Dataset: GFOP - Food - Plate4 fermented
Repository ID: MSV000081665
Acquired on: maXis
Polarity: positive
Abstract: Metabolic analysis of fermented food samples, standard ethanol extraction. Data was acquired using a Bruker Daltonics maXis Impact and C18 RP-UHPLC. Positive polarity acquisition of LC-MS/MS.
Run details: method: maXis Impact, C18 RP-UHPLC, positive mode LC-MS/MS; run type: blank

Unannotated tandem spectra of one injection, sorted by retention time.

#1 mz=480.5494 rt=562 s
184.8893, 5.5
480.5504, 100.0

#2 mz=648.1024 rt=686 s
365.1051, 9.6
632.0717, 8.9
648.1053, 100.0

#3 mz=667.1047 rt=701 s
132.9863, 6.1
417.2499, 7.4
591.3673, 6.8
651.7676, 15.7
667.1064, 100.0

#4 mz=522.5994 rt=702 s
135.0026, 6.6
381.3318, 4.4
520.5860, 8.0
522.5988, 100.0

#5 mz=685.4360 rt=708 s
683.4441, 1.2
685.4357, 100.0

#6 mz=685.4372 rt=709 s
685.4361, 100.0

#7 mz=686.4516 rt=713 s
510.3299, 4.6
533.3318, 4.2
670.7638, 5.6
671.1178, 4.8
671.4341, 4.0
686.4484, 100.0

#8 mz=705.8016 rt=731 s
135.0033, 6.9
365.1039, 8.0
394.2376, 4.7
481.8122, 5.4
533.3292, 4.8
703.5480, 5.5
705.8020, 100.0

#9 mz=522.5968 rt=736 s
520.5831, 12.1
522.5978, 100.0

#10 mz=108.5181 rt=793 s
57.9376, 52.9
87.0054, 26.3
90.9458, 34.3
96.0087, 38.4
97.0078, 47.1
99.9486, 100.0
101.9477, 30.4
106.0148, 39.1
